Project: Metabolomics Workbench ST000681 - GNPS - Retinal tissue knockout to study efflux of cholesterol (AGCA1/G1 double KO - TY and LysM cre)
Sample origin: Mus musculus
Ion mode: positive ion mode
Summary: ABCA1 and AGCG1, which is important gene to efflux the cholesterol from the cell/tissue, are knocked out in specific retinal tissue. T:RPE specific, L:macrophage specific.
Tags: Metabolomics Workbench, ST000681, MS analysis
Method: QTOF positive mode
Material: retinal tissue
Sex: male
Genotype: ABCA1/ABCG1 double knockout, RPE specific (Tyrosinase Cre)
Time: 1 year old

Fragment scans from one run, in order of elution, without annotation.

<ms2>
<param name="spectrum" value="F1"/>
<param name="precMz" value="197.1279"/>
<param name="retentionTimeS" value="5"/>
<mz_array>57.071 113.031 113.946 132.962 137.095 137.901 138.086 139.073 141.083 149.972 150.966 150.985 151.112 154.897 155.035 155.075 155.112 155.972 169.886 172.978 173.984 179.125</mz_array>
<intensity_array>2428 5320 1319 1568 3472 1161 871 874 3963 908 1518 1215 911 2923 2923 10000 769 1080 1047 1463 4401 1157</intensity_array>
</ms2>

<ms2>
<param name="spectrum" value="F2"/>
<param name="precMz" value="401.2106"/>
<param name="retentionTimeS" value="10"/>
<mz_array>59.063 88.113 179.105 235.169 401.215</mz_array>
<intensity_array>1224 469 1148 10000 3359</intensity_array>
</ms2>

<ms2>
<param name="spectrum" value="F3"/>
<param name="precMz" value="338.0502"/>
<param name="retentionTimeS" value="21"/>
<mz_array>71.038 132.077 136.061 177.044 179.040 203.932</mz_array>
<intensity_array>467 10000 560 3450 3484 461</intensity_array>
</ms2>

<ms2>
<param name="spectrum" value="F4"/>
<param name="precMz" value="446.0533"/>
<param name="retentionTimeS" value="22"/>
<mz_array>112.896 114.892 185.959 187.957 192.030 200.067 201.933 203.932 207.989 244.784 260.761 293.196 301.883 303.218 303.876 321.215 337.822 338.105 338.150 338.217 338.254 405.317</mz_array>
<intensity_array>5596 3315 5283 1770 1508 2595 9609 5337 1863 2979 3677 1862 5254 3018 4622 1705 1998 5000 3625 10000 2125 1505</intensity_array>
</ms2>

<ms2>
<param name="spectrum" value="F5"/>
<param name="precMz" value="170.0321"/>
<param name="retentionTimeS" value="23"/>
<mz_array>69.070 136.941 152.022 170.031</mz_array>
<intensity_array>647 10000 2639 8184</intensity_array>
</ms2>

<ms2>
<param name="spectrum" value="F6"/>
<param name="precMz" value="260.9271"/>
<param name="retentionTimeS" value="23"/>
<mz_array>96.923 112.897 136.940 218.944 218.984 260.930</mz_array>
<intensity_array>2380 4131 10000 7290 668 682</intensity_array>
</ms2>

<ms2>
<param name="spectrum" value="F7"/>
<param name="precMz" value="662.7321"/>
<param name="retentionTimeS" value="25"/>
<mz_array>136.940 218.941 234.917 292.876 294.872 300.947 308.851 310.844 316.921 332.899 458.881 466.780 474.855 480.926 512.874 546.789 556.857 564.759 610.851 644.763 654.840 662.732</mz_array>
<intensity_array>3293 3047 3818 9326 10000 2871 3652 3440 5269 2705 2668 7573 3450 2524 3789 2793 4934 9893 3342 2910 5483 6426</intensity_array>
</ms2>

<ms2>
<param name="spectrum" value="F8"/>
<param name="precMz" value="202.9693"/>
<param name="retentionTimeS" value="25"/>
<mz_array>105.001 107.088 111.048 120.968 125.103 136.940 143.104 161.099 202.972</mz_array>
<intensity_array>1339 451 765 10000 649 1407 695 737 4978</intensity_array>
</ms2>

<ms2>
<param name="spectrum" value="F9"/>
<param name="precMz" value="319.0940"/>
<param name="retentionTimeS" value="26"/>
<mz_array>136.940 138.939 218.943 220.942 234.916 236.916 316.921 317.117 319.096</mz_array>
<intensity_array>1375 2308 2111 971 798 530 1014 2433 10000</intensity_array>
</ms2>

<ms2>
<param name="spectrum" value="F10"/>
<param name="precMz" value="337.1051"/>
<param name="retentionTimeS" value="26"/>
<mz_array>136.941 138.938 234.918 236.917 238.915 317.119 319.093 332.894 333.165 337.107</mz_array>
<intensity_array>1454 601 7202 289 356 358 3237 1992 447 10000</intensity_array>
</ms2>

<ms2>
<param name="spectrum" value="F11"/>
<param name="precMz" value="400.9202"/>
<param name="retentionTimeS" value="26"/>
<mz_array>136.940 138.939 218.943 220.941 234.917 236.915 300.949 302.903 302.944 318.920 319.097 332.895 337.106 400.919</mz_array>
<intensity_array>1755 2637 826 1016 4163 860 626 457 1137 847 3010 1142 10000 750</intensity_array>
</ms2>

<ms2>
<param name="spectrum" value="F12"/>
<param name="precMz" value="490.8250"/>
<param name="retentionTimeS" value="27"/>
<mz_array>114.893 136.941 218.944 220.942 234.918 292.879 294.876 294.931 300.946 302.943 310.847 316.921 317.120 319.101 337.104 392.904 400.921 401.162 480.926 481.143 481.201 481.230</mz_array>
<intensity_array>2451 7041 10000 1545 7178 1617 4126 1757 8770 1674 2030 7988 1803 4355 9746 4067 2263 4985 5620 1980 1652 2083</intensity_array>
</ms2>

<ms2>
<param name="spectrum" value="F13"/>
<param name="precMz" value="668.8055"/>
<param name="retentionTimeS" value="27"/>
<mz_array>136.939 218.944 234.918 292.876 300.948 308.846 316.920 317.120 332.894 398.921 414.896 425.135 456.885 472.865 488.832 496.900 512.877 555.184 555.226 594.871 595.356 668.808</mz_array>
<intensity_array>2854 6411 6509 4058 2651 882 10000 3386 4192 2137 3152 3394 1017 1575 758 7056 2800 837 1166 5449 1698 1144</intensity_array>
</ms2>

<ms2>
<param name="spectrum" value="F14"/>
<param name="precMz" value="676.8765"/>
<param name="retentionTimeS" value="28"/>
<mz_array>136.944 218.944 234.918 292.878 300.947 316.924 317.113 332.897 398.927 414.897 425.139 480.929 496.902 512.885 513.266 555.178 570.829 578.899 594.873 595.339 668.821 669.397</mz_array>
<intensity_array>1312 4775 4900 3369 1985 10000 1841 2947 2585 3252 8521 1594 6133 2261 892 1055 2314 1820 3562 1057 2172 1396</intensity_array>
</ms2>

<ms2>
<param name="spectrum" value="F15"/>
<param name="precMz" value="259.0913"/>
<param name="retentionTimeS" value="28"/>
<mz_array>123.127 125.105 131.082 133.061 136.938 149.024 165.098 168.955 173.127 216.955 233.145 251.065 251.111 251.157 251.179 251.203 259.090</mz_array>
<intensity_array>461 580 1248 479 547 1738 1000 945 546 612 770 740 10000 2009 811 658 2627</intensity_array>
</ms2>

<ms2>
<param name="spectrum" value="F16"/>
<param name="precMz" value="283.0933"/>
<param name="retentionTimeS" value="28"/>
<mz_array>119.049 120.091 129.058 135.081 153.090 186.999 209.111 251.111 251.151 251.162 251.198 252.180 259.094 259.116 259.141 259.162 269.080 269.115 269.174 269.182 269.212 283.095</mz_array>
<intensity_array>1886 609 701 1655 573 1725 536 4683 685 909 1370 981 3188 646 547 959 2410 10000 1389 977 760 6523</intensity_array>
</ms2>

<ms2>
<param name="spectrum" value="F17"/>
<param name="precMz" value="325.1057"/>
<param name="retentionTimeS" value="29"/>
<mz_array>136.939 160.904 175.120 212.837 221.110 226.985 251.101 251.127 269.080 269.116 269.149 283.096 283.130 283.150 283.203 283.229 294.929 295.013 295.099 295.133 295.220 325.104</mz_array>
<intensity_array>1074 1637 839 996 748 1343 932 1522 965 4404 1029 5214 4183 1924 758 846 2412 10000 3513 7401 707 5453</intensity_array>
</ms2>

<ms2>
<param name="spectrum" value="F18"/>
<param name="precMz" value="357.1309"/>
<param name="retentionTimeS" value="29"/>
<mz_array>136.941 160.901 176.874 212.842 237.112 259.095 269.117 269.140 281.184 283.094 283.126 294.931 295.013 295.089 295.115 295.138 295.182 325.031 325.106 325.141 325.246 357.131</mz_array>
<intensity_array>873 806 723 808 599 740 1681 467 936 1489 2372 1252 3486 2024 602 2422 831 540 3062 10000 5630 6221</intensity_array>
</ms2>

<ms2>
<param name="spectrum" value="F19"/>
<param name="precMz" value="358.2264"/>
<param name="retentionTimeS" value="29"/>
<mz_array>176.874 212.847 269.079 269.111 269.138 275.080 281.187 283.086 283.106 283.127 283.160 294.927 295.017 295.093 295.131 295.222 325.109 325.144 325.248 341.093 342.192 358.225</mz_array>
<intensity_array>405 200 192 422 241 294 321 171 259 508 222 414 907 309 1207 197 1011 2417 1843 751 917 10000</intensity_array>
</ms2>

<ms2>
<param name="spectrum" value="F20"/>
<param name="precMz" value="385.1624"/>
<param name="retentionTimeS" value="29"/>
<mz_array>136.939 295.136 303.107 325.108 325.144 325.245 341.093 342.195 357.134 357.215 358.227 385.160</mz_array>
<intensity_array>451 566 593 561 931 958 434 1075 1665 453 10000 2395</intensity_array>
</ms2>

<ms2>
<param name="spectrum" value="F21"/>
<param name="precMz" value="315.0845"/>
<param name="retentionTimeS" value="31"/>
<mz_array>59.063 124.083 133.066 135.116 142.080 145.104 149.131 165.072 170.122 173.142 192.150 195.137 210.156 227.105 227.166 227.185 228.130 233.034 245.072 245.115 245.182 315.084</mz_array>
<intensity_array>1370 304 320 328 369 296 489 292 285 299 353 343 323 576 329 425 412 500 498 6968 869 10000</intensity_array>
</ms2>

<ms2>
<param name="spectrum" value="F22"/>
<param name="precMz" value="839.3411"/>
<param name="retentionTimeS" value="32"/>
<mz_array>425.136 453.167 839.340</mz_array>
<intensity_array>5249 10000 2661</intensity_array>
</ms2>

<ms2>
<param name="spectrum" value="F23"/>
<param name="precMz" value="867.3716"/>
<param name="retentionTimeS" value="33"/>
<mz_array>451.730 453.167 454.059 454.254 454.395 454.722 454.883 455.063 867.371</mz_array>
<intensity_array>461 10000 1197 455 1827 1746 1233 788 2634</intensity_array>
</ms2>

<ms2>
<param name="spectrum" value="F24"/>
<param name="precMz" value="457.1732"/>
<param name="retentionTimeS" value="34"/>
<mz_array>119.085 437.192 440.213 445.233 457.174</mz_array>
<intensity_array>247 5858 327 437 10000</intensity_array>
</ms2>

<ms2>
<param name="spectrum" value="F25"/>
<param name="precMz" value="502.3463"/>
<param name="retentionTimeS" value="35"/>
<mz_array>88.113 415.213 456.171 457.174 474.272</mz_array>
<intensity_array>10000 706 557 665 6618</intensity_array>
</ms2>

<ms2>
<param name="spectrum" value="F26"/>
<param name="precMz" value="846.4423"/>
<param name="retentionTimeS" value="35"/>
<mz_array>119.086 135.081 281.139 295.118 397.201 415.211 432.238 846.442</mz_array>
<intensity_array>1389 562 1556 458 478 10000 5869 4238</intensity_array>
</ms2>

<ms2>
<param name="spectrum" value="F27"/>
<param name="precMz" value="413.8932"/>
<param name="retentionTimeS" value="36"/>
<mz_array>119.086 133.064 135.085 147.071 149.022 150.024 150.040 151.027 199.117 279.119 280.170 281.146 281.171 297.138 297.206 397.202 397.306</mz_array>
<intensity_array>2365 2830 807 875 1532 789 515 1013 759 742 587 3364 588 3752 403 10000 559</intensity_array>
</ms2>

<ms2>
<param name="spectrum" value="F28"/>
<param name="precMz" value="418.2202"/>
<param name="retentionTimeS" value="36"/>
<mz_array>119.087 120.090 121.093 122.097 133.065 135.081 136.085 137.085 263.168 281.140 281.248 297.132 297.153 397.200 414.224 418.226</mz_array>
<intensity_array>10000 9482 3062 583 458 929 1002 438 505 1776 464 1252 469 4927 587 5454</intensity_array>
</ms2>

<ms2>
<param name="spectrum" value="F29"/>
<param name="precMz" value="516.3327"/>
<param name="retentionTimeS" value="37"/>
<mz_array>102.129 473.265 516.332</mz_array>
<intensity_array>2164 10000 2098</intensity_array>
</ms2>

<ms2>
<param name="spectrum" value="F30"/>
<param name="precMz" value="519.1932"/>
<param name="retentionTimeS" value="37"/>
<mz_array>437.193 473.265 516.332 519.198</mz_array>
<intensity_array>2915 10000 3887 416</intensity_array>
</ms2>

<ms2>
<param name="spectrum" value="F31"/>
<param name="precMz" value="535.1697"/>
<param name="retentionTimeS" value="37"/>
<mz_array>437.195 453.168 473.266 516.330 519.331 535.169</mz_array>
<intensity_array>3582 10000 6509 2710 1043 939</intensity_array>
</ms2>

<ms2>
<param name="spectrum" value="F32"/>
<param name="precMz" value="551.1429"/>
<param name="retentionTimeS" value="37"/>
<mz_array>437.192 453.170 473.265 516.336 535.168 551.140</mz_array>
<intensity_array>1219 10000 1974 653 430 496</intensity_array>
</ms2>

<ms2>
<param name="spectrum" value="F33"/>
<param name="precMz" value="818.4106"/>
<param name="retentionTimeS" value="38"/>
<mz_array>119.086 281.141 387.187 404.209 415.213 432.240 437.194 453.169 473.267 551.141 551.323 818.415</mz_array>
<intensity_array>1231 547 3215 1996 10000 6470 740 9927 1335 602 1329 2795</intensity_array>
</ms2>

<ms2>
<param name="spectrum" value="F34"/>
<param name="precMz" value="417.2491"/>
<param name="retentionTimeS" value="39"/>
<mz_array>119.086 120.089 121.093 135.081 136.083 353.081</mz_array>
<intensity_array>10000 7106 2164 1160 874 622</intensity_array>
</ms2>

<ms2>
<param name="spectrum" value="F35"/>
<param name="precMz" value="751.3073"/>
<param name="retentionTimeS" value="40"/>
<mz_array>337.104 437.194 453.165 471.171 513.178 751.306</mz_array>
<intensity_array>1194 10000 4939 933 6152 1245</intensity_array>
</ms2>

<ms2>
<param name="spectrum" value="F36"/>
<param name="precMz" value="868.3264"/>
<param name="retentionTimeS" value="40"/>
<mz_array>453.168 454.172 455.063</mz_array>
<intensity_array>10000 9131 646</intensity_array>
</ms2>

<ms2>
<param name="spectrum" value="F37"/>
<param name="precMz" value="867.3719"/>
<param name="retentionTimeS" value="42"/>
<mz_array>451.730 453.167 454.059 454.254 454.396 454.722 454.883 455.064 867.372</mz_array>
<intensity_array>639 10000 2112 719 2886 3513 2058 1146 3401</intensity_array>
</ms2>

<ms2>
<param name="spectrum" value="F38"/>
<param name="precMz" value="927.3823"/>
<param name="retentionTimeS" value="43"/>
<mz_array>453.168 513.180 867.363 927.381</mz_array>
<intensity_array>10000 5073 1807 2981</intensity_array>
</ms2>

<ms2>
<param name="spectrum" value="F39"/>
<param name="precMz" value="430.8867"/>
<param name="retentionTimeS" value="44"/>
<mz_array>119.086 120.089 133.067 134.068 134.112 135.082 147.068 149.025 151.079 279.119 280.124 297.120 297.137 415.209 415.236 419.230 419.262</mz_array>
<intensity_array>596 651 10000 734 464 2064 430 414 428 669 516 467 1969 1206 534 1627 1041</intensity_array>
</ms2>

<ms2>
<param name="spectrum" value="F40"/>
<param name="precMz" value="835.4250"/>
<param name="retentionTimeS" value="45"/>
<mz_array>421.220 437.194 835.422</mz_array>
<intensity_array>4446 10000 2271</intensity_array>
</ms2>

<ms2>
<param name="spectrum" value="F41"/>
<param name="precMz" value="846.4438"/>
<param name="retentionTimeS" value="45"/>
<mz_array>119.086 135.081 281.139 295.118 397.201 415.211 432.238 846.441</mz_array>
<intensity_array>1610 665 2094 588 656 10000 4094 2881</intensity_array>
</ms2>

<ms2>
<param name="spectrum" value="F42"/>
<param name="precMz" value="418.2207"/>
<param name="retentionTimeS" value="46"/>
<mz_array>119.086 120.089 121.092 135.081 136.084 175.016 231.080 275.068 313.117 331.131 369.184 387.194 404.222 418.220</mz_array>
<intensity_array>3677 3601 1015 549 516 3142 562 844 458 8760 873 10000 540 4209</intensity_array>
</ms2>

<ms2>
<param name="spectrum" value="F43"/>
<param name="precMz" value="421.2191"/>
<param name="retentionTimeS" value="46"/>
<mz_array>119.086 120.089 121.095 133.066 153.074 175.016 275.065 287.149 331.130 369.186 387.191 404.216 418.220 421.220</mz_array>
<intensity_array>790 850 435 420 557 1013 694 857 7446 742 10000 448 6494 2418</intensity_array>
</ms2>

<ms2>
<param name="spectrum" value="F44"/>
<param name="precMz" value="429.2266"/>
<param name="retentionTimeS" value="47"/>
<mz_array>119.085 133.067 133.101 135.081 153.072 175.016 275.066 287.147 313.122 331.130 369.178 387.193 404.212 418.223 418.300 421.221 429.227</mz_array>
<intensity_array>4600 574 4529 426 611 957 692 1233 1265 6851 1556 10000 817 7251 500 3994 3003</intensity_array>
</ms2>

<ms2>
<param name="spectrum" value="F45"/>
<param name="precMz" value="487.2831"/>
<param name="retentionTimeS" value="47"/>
<mz_array>59.063 119.084 135.081 147.115 275.067 281.135 287.146 313.115 331.131 369.183 387.193 404.221 415.210 418.217 421.220 421.248 429.233 429.271 443.208 443.242 460.267 487.281</mz_array>
<intensity_array>4229 2649 3027 1245 869 2469 809 1270 5029 2134 9272 922 8320 7568 5259 717 4014 634 8501 2240 10000 7065</intensity_array>
</ms2>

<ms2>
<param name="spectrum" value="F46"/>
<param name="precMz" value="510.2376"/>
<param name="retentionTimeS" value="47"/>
<mz_array>281.137 313.117 331.129 369.188 377.088 387.196 395.102 415.208 418.221 421.221 429.235 429.318 433.157 443.209 451.160 460.268 487.163 487.282 493.204 510.244</mz_array>
<intensity_array>424 534 2539 737 400 3691 1987 2382 1888 1616 1067 476 1539 1980 8442 2812 2045 2517 10000 2178</intensity_array>
</ms2>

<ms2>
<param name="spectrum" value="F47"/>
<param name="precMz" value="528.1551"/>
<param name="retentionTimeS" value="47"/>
<mz_array>119.085 175.019 275.070 331.130 339.044 369.178 377.092 387.192 395.101 415.217 418.219 421.226 429.226 433.156 443.205 451.166 460.273 487.169 487.290 493.213 510.239 528.160</mz_array>
<intensity_array>516 455 487 3694 523 531 1626 3145 3218 2156 851 834 640 1969 1901 9775 3047 1378 1526 10000 2124 1617</intensity_array>
</ms2>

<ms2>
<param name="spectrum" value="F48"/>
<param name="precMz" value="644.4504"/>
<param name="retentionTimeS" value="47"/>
<mz_array>230.248 331.130 387.195 395.100 415.212 451.162 493.214 644.448</mz_array>
<intensity_array>10000 576 566 452 494 2010 1636 2556</intensity_array>
</ms2>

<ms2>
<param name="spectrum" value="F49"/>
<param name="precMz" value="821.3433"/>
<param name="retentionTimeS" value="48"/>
<mz_array>230.247 274.273 407.156 415.214 437.194 451.165 453.166 493.210 644.451 688.476 821.346</mz_array>
<intensity_array>5659 5396 2925 522 1583 773 10000 953 2357 505 2028</intensity_array>
</ms2>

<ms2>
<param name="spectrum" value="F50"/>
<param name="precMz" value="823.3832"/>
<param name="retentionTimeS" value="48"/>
<mz_array>274.274 409.174 437.194 453.168 455.163 821.353 823.378</mz_array>
<intensity_array>479 1702 10000 2869 484 459 5811</intensity_array>
</ms2>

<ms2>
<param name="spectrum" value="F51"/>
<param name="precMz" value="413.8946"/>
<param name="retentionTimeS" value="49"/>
<mz_array>119.086 129.055 133.064 135.081 212.238 230.248 263.127 397.200</mz_array>
<intensity_array>10000 458 1320 2231 424 8413 1594 4106</intensity_array>
</ms2>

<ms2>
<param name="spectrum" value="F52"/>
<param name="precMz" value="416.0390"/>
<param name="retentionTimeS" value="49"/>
<mz_array>107.086 119.086 120.089 133.065 135.081 136.084 281.139 282.142 397.202 398.205 399.194</mz_array>
<intensity_array>422 10000 7175 699 2546 1471 632 1067 403 441 468</intensity_array>
</ms2>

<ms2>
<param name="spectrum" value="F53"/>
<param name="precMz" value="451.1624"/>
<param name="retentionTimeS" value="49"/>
<mz_array>119.086 120.089 135.080 136.085 343.129 399.194 416.215 451.161</mz_array>
<intensity_array>3933 3025 924 623 584 403 10000 2058</intensity_array>
</ms2>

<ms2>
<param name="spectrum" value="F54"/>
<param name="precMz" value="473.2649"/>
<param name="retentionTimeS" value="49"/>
<mz_array>59.063 453.169 467.184 473.266</mz_array>
<intensity_array>5259 6143 2401 10000</intensity_array>
</ms2>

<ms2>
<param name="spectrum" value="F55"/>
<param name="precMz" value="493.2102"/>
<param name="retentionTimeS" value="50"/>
<mz_array>451.165 453.167 467.185 473.265 493.209</mz_array>
<intensity_array>430 3530 1230 10000 454</intensity_array>
</ms2>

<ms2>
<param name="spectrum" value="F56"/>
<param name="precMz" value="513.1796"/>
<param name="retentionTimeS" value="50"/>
<mz_array>331.130 379.106 451.166 453.164 467.181 471.168 473.265 493.214 513.180</mz_array>
<intensity_array>450 722 1050 5928 1226 705 10000 897 7173</intensity_array>
</ms2>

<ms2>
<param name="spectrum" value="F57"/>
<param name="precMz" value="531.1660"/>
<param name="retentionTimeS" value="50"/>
<mz_array>337.096 379.113 416.211 437.194 451.168 453.165 459.178 471.172 473.267 489.127 493.218 502.298 513.182 519.199 519.278 519.333 531.166</mz_array>
<intensity_array>319 415 1192 7891 500 2659 1572 753 3562 476 353 639 4729 1350 655 1595 10000</intensity_array>
</ms2>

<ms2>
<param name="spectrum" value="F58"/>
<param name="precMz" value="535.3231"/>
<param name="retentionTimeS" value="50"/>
<mz_array>416.221 437.191 453.167 459.179 473.269 475.151 489.121 513.179 519.329 531.168 535.322</mz_array>
<intensity_array>502 4172 10000 671 2115 1940 1167 2690 931 8936 2510</intensity_array>
</ms2>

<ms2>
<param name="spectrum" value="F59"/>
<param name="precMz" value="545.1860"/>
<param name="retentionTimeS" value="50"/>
<mz_array>437.194 453.167 467.183 473.266 475.149 489.121 513.181 519.196 519.327 531.165 535.164 535.327 545.180</mz_array>
<intensity_array>2747 10000 459 1061 1870 5312 1388 479 501 5327 1470 2842 5010</intensity_array>
</ms2>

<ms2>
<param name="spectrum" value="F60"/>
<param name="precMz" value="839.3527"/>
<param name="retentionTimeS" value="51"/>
<mz_array>425.148 437.193 453.167 454.170 455.169 473.263 475.149 489.121 513.182 531.167 535.175 535.323 545.182 839.358</mz_array>
<intensity_array>3296 1428 10000 417 826 499 814 4773 700 2489 894 1157 3181 2003</intensity_array>
</ms2>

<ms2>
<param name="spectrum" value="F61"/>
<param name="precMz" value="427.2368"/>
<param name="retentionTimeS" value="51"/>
<mz_array>59.064 119.086 133.100 135.116 191.179 410.280 427.235</mz_array>
<intensity_array>10000 1649 404 2129 1215 417 5684</intensity_array>
</ms2>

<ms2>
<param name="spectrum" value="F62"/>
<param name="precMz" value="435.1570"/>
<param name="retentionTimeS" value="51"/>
<mz_array>119.086 120.090 121.092 134.067 135.082 136.083 137.088 191.179 283.148 284.146 418.216 427.132 427.236 427.300 427.359 435.158</mz_array>
<intensity_array>1149 1006 301 121 522 573 190 151 149 95 2231 189 1564 130 94 10000</intensity_array>
</ms2>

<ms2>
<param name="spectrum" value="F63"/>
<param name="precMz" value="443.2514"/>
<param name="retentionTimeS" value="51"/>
<mz_array>59.064 119.085 418.218 427.236 435.159 443.251</mz_array>
<intensity_array>585 495 2032 1025 10000 558</intensity_array>
</ms2>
